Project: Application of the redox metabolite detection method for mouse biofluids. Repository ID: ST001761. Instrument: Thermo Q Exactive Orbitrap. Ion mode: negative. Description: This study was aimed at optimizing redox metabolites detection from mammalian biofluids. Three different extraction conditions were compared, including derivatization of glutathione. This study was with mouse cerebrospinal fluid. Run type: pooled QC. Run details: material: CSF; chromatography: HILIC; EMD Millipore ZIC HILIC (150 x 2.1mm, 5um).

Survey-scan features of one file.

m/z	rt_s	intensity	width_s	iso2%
94.993	781	7.7e4	13	-
258.921	781	5.3e4	180	-
257.981	783	2.6e5	4	-
351.057	783	1.5e5	3	-
426.937	783	1.4e5	4	-
259.984	783	9.4e4	4	-
152.989	783	9.3e4	9	-
143.976	783	6.7e4	20	-
416.947	783	6.2e4	4	-
295.885	783	5.8e4	4	-
260.992	783	5.5e4	4	-
364.991	783	4.7e4	4	-
367.052	783	4.5e4	5	-
278.999	783	4.3e4	3	-
253.002	783	4.2e4	6	-
332.063	783	3.6e4	7	-
570.998	784	1.1e5	4	-
220.147	785	3.5e4	7	-
174.955	787	4.8e4	176	-
111.009	789	1.8e5	9	-
198.954	792	7.0e4	340	-
148.962	792	3.9e4	289	-
123.902	794	5.3e4	179	-
334.896	794	4.2e4	99	-
134.047	794	4.0e4	73	-
306.985	796	4.0e5	4	-
257.981	796	2.0e5	4	-
351.057	796	1.8e5	8	-
570.998	796	7.5e4	3	-
426.938	796	6.9e4	5	-
260.993	796	4.9e4	6	-
259.984	796	4.9e4	3	-
367.052	796	4.6e4	6	-
308.981	796	3.6e4	4	-
110.025	798	2.2e5	61	-
115.076	800	3.2e5	22	-
89.024	802	3.5e5	20	-
111.009	802	2.0e5	293	-
127.004	802	7.9e4	78	-
168.013	802	4.1e4	132	-
351.057	804	7.2e4	4	-
180.958	805	1.0e5	424	-
320.896	805	3.9e4	12	-
351.057	809	4.9e5	4	-
306.985	809	4.8e5	4	9
257.981	809	2.1e5	4	-
426.938	809	1.2e5	4	-
570.998	809	1.0e5	6	-
278.999	809	8.7e4	4	-
364.991	809	7.8e4	4	-
367.052	809	7.7e4	4	-
259.984	809	4.9e4	4	-
253.002	809	3.9e4	4	-
503.981	809	3.6e4	9	-
345.058	811	7.0e4	16	-
100.986	813	2.0e5	314	-
96.977	816	8.3e4	9	-
140.966	816	7.3e4	387	-
328.879	816	6.2e4	96	-
129.019	818	3.0e5	60	-
170.028	818	3.6e4	105	-
115.076	820	3.0e5	13	-
222.915	820	1.7e5	407	-
362.993	822	2.6e5	7	-
275.013	822	2.3e5	8	-
74.994	824	6.2e4	169	-
220.936	824	3.5e4	10	-
89.024	827	3.5e5	15	-
135.030	827	2.8e5	15	-
117.019	827	1.8e5	28	-
96.977	827	7.4e4	18	-
351.057	827	6.6e4	7	-
115.076	829	3.1e5	17	-
298.914	829	3.9e4	7	-
442.932	830	7.5e4	23	-
156.943	831	2.1e5	428	-
141.092	831	4.0e4	132	-
396.970	831	3.4e4	7	-
347.026	835	4.3e4	22	-
232.925	838	1.1e5	98	-
154.015	840	1.5e5	102	-
135.030	843	2.9e5	8	-
146.025	844	4.3e4	203	-
145.098	847	3.1e5	24	-
135.971	849	5.0e5	29	-
154.947	849	1.9e5	212	-
96.977	849	7.4e4	6	-
172.958	850	5.8e5	236	-
87.045	850	1.4e5	198	-
153.112	850	1.0e5	21	-
204.913	850	6.7e4	290	-
173.958	850	6.4e4	208	-
313.004	850	3.4e4	8	-
143.108	853	5.7e5	38	-
117.019	853	1.7e5	84	-
128.035	853	1.7e5	24	-
89.024	855	3.5e5	47	-
115.076	855	3.5e5	18	-
171.066	855	4.0e4	192	-
116.960	855	3.6e4	286	-
298.047	855	3.4e4	20	-
93.001	856	4.2e4	251	-
182.964	856	3.8e4	234	-
119.050	856	3.7e4	292	-
251.016	858	4.8e4	71	-
113.061	859	3.6e4	74	-
254.982	859	3.5e4	12	-
169.087	864	3.8e4	174	-
116.929	865	3.7e4	56	-
257.981	867	8.8e4	3	-
115.076	868	3.1e5	14	-
134.047	870	4.5e4	47	-
170.010	871	4.5e4	89	-
382.974	871	3.4e4	17	-
96.977	874	6.6e4	8	-
129.019	876	2.3e5	27	-
381.970	877	2.1e5	24	-
143.108	880	5.6e5	152	-
135.030	880	2.6e5	15	-
173.104	885	2.6e5	26	-
131.083	885	4.5e4	23	-
411.964	886	2.9e5	23	-
426.955	886	4.9e4	14	-
183.113	888	2.5e5	26	-
195.086	890	5.2e4	24	-
205.095	890	4.1e4	26	-
138.094	890	3.7e4	23	-
378.988	891	1.3e5	23	-
213.999	891	1.8e5	116	-
412.955	891	1.7e5	21	-
444.948	891	4.2e4	26	-
215.977	894	4.5e4	30	-
129.019	897	2.3e5	18	-
389.476	897	4.0e4	15	-
135.971	899	5.5e5	45	-
176.028	899	4.0e5	6	-
96.977	899	8.0e4	47	-
74.994	899	6.8e4	221	-
254.015	900	3.3e4	3	-
115.076	902	3.0e5	14	-
340.204	905	3.5e4	5	-
122.968	906	1.1e5	175	-
138.020	909	1.1e5	77	-
134.047	909	3.7e4	8	-
298.914	911	3.7e4	12	-
89.024	912	3.1e5	23	-
141.002	912	8.8e4	26	-
135.030	921	2.9e5	29	-
115.076	923	2.8e5	14	-
135.030	926	3.2e5	8	-
110.025	926	2.1e5	54	-
332.063	926	4.7e4	3	-
135.971	927	5.0e5	56	-
294.904	927	5.4e4	206	-
115.076	929	3.0e5	9	-
121.029	929	2.7e5	83	-
166.054	929	7.3e4	356	-
89.024	933	3.3e5	14	-
363.977	933	4.2e4	18	-
135.030	938	2.5e5	6	-
262.908	942	8.5e4	320	-
115.076	944	3.0e5	17	-
135.030	945	2.8e5	15	-
115.004	947	2.7e5	9	-
351.057	947	1.1e5	7	-
257.981	947	1.0e5	3	-
332.063	947	7.7e4	3	-
259.984	947	4.7e4	5	-
426.938	947	4.4e4	3	-
307.989	947	4.1e4	3	-
308.981	947	3.5e4	5	-
280.905	948	4.0e4	16	-
134.047	948	4.0e4	38	-
117.019	951	1.6e5	36	-
96.977	954	6.6e4	27	-
94.993	960	2.0e5	121	-
332.063	963	7.7e4	4	-
397.964	963	5.5e4	6	-
213.982	963	4.0e4	5	-
364.991	963	3.3e4	5	-
235.121	965	4.1e4	98	-
228.992	966	5.5e4	21	-
135.030	968	2.9e5	11	-
169.087	969	3.6e4	8	-
257.981	971	9.8e4	5	-
396.970	971	4.7e4	5	-
307.989	971	3.4e4	5	-
332.062	972	3.4e4	4	-
96.977	974	8.4e4	20	-
121.030	975	2.5e5	48	-
134.048	975	4.2e4	27	-
89.024	977	3.3e5	38	-
94.993	977	2.1e5	9	-
129.019	982	2.1e5	91	-
134.047	982	3.6e4	6	-
90.971	983	1.9e5	18	-
177.029	992	4.3e4	11	-
94.993	995	2.2e5	24	-
115.076	997	3.0e5	9	-
303.974	997	6.3e4	38	-
134.047	997	3.6e4	6	-
121.029	998	2.5e5	32	-
99.009	998	1.1e5	198	-
306.985	1001	3.4e5	3	6
332.062	1001	9.1e4	3	-
257.981	1001	8.0e4	3	-
259.984	1001	7.0e4	20	-
364.991	1001	5.1e4	4	-
426.937	1001	4.2e4	4	-
416.947	1001	7.8e4	47	-
89.024	1003	3.2e5	21	-
115.076	1003	2.9e5	11	-
138.020	1003	1.1e5	140	-
93.019	1004	3.7e4	8	-
94.993	1006	2.4e5	12	-
90.971	1006	2.0e5	27	-
332.063	1010	3.3e4	3	-
257.981	1010	6.1e4	6	-
350.975	1011	1.2e5	29	-
96.977	1016	5.6e4	12	-
89.024	1018	3.0e5	12	-
135.030	1018	2.5e5	9	-
115.076	1019	2.8e5	15	-
110.025	1019	2.1e5	68	-
229.976	1022	4.5e4	18	-
135.030	1024	2.7e5	12	-
121.029	1024	2.6e5	26	-
90.971	1024	2.0e5	30	-
94.993	1025	2.7e5	11	-
94.993	1031	2.7e5	9	-
143.108	1033	5.2e5	44	-
115.076	1034	2.9e5	9	-
122.968	1034	9.5e4	20	-
257.981	1034	5.9e4	4	-
365.993	1037	5.6e4	26	-
94.993	1039	2.9e5	15	-
135.030	1039	2.5e5	17	-
332.062	1040	5.4e4	3	-
135.971	1040	4.2e5	136	-
154.947	1040	1.3e5	139	-
96.977	1040	5.7e4	24	-
332.063	1046	3.7e4	4	-
89.024	1046	2.7e5	6	-
94.993	1057	2.7e5	9	-
328.925	1057	1.7e5	217	-
395.969	1058	1.6e5	4	12
396.960	1058	9.1e4	4	-
332.063	1058	8.6e4	3	-
306.985	1058	8.1e4	4	-
257.981	1058	3.9e4	5	-
134.047	1060	4.0e4	68	-
239.140	1060	3.5e4	17	-
90.971	1061	1.7e5	14	-
156.908	1063	6.7e4	50	-
110.025	1064	2.0e5	42	-
129.019	1066	1.7e5	62	-
117.019	1066	1.7e5	103	-
147.030	1068	1.7e5	173	-
143.108	1074	4.8e5	36	-
131.035	1075	4.1e4	57	-
105.019	1078	1.2e5	235	-
115.076	1080	3.0e5	26	-
154.960	1080	1.1e5	180	-
314.886	1080	9.1e4	176	-
96.977	1080	6.9e4	24	-
354.879	1080	5.4e4	129	-
336.868	1081	4.1e4	17	-
94.993	1084	3.2e5	11	-
250.948	1084	1.8e5	183	-
90.971	1084	1.8e5	33	-
135.030	1087	2.6e5	8	-
96.977	1087	5.6e4	9	-
406.903	1089	9.2e4	194	-
89.024	1093	3.3e5	53	-
115.076	1093	2.7e5	14	-
135.030	1093	2.7e5	21	-
172.970	1093	1.4e5	196	-
110.025	1095	1.9e5	29	-
96.977	1096	5.2e4	14	-
166.054	1104	5.4e4	65	-
115.004	1104	4.5e4	6	-
94.993	1108	3.3e5	6	-
395.969	1111	1.3e5	3	-
396.961	1111	8.2e4	3	-
306.985	1111	7.5e4	3	-
129.019	1113	1.6e5	17	-
115.004	1113	5.2e4	47	-
254.919	1114	1.3e5	170	-
122.968	1114	1.2e5	75	-
143.108	1116	5.0e5	74	-
89.024	1116	3.0e5	12	-
115.076	1116	2.8e5	41	-
110.025	1116	2.0e5	127	-
105.019	1116	1.1e5	146	-
140.978	1117	1.2e5	408	-
94.993	1119	3.5e5	11	-
90.971	1119	1.8e5	21	-
100.986	1120	2.0e5	56	-
306.985	1120	7.7e4	4	-
416.947	1120	5.9e4	4	-
257.981	1120	5.7e4	3	-
134.047	1122	3.5e4	29	-
135.030	1125	2.7e5	17	-
376.861	1125	5.9e4	52	-
94.993	1128	3.5e5	11	-
194.952	1128	7.5e4	158	-
194.906	1128	5.6e4	87	-
294.912	1129	4.7e4	62	-
244.906	1131	3.6e4	32	-
116.929	1131	6.6e4	77	-
96.977	1131	5.9e4	18	-
89.024	1132	2.9e5	103	-
101.061	1132	1.2e5	17	-
135.971	1134	2.6e5	15	-
246.930	1137	8.4e4	44	-
234.945	1137	4.7e4	37	-
94.993	1138	3.8e5	14	-
100.986	1138	3.0e5	15	-
316.894	1138	4.8e4	28	-
328.879	1140	7.7e4	37	-
382.866	1141	4.0e4	11	-
122.968	1143	2.2e5	23	-
355.879	1144	4.6e4	5	-
135.030	1146	2.2e5	12	-
394.851	1146	5.5e4	19	-
311.891	1146	5.0e4	15	-
500.815	1146	3.8e4	9	-
303.903	1146	3.6e4	15	-
291.895	1147	6.6e4	11	-
434.843	1147	6.2e4	14	-
408.856	1147	3.5e4	8	-
391.867	1147	3.4e4	8	-
129.019	1149	1.2e5	29	-
344.877	1149	1.0e5	9	-
364.874	1149	7.0e4	15	-
417.855	1149	5.4e4	9	-
409.867	1149	5.1e4	3	-
306.985	1149	4.9e4	5	-
396.961	1149	4.0e4	6	-
397.860	1150	6.4e4	11	-
450.842	1150	4.7e4	14	-
576.803	1150	4.5e4	12	-
478.858	1150	4.2e4	62	-
336.889	1150	3.6e4	12	-
356.885	1153	4.5e4	14	-
495.834	1153	4.4e4	5	-
386.881	1153	4.1e4	18	-
503.824	1153	3.8e4	6	-
803.073	1161	5.6e4	5	-
874.052	1161	5.2e4	17	-
439.863	1161	4.4e4	24	-
838.397	1164	5.6e4	30	-
96.977	1164	5.6e4	11	-
873.717	1166	4.9e4	18	-
188.930	1166	3.6e4	11	-
944.026	1167	1.3e5	41	-
931.195	1167	5.2e4	36	-
895.708	1167	5.1e4	24	-
134.973	1167	5.0e4	35	-
145.984	1167	4.4e4	33	-
394.966	1169	3.5e5	3	-
96.988	1169	3.2e5	14	-
789.408	1169	1.6e5	45	-
825.732	1169	1.0e5	50	-
792.246	1169	6.4e4	47	-
456.940	1169	5.4e4	3	-
306.986	1169	5.1e4	4	-
228.943	1169	5.0e4	7	-
772.750	1169	4.6e4	48	-
257.982	1169	3.7e4	8	-
227.966	1169	3.4e4	6	-
979.347	1170	5.3e4	21	-
845.730	1170	4.9e4	23	-
739.763	1170	4.8e4	29	-
633.797	1170	4.6e4	27	-
188.948	1170	4.0e4	9	-
100.989	1172	6.0e4	6	-
416.948	1172	5.3e4	3	-
82.975	1172	5.2e4	17	-
825.397	1172	3.6e4	18	-
368.384	1173	9.8e4	42	-
526.828	1173	7.8e4	29	-
293.920	1173	7.8e4	29	-
228.944	1173	6.6e4	12	-
343.897	1173	6.5e4	12	-
878.214	1173	5.7e4	39	-
772.250	1173	5.6e4	45	-
896.041	1173	3.7e4	29	-
204.971	1175	6.5e4	35	-
909.038	1175	5.2e4	36	-
789.742	1175	4.3e4	45	-
100.981	1175	3.5e4	11	-
246.942	1176	1.3e5	34	-
266.929	1176	8.2e4	71	-
306.922	1176	8.1e4	42	-
141.982	1176	6.0e4	33	-
767.753	1176	5.7e4	9	-
838.730	1176	5.7e4	24	-
124.972	1176	5.6e4	32	-
696.774	1176	4.7e4	18	-
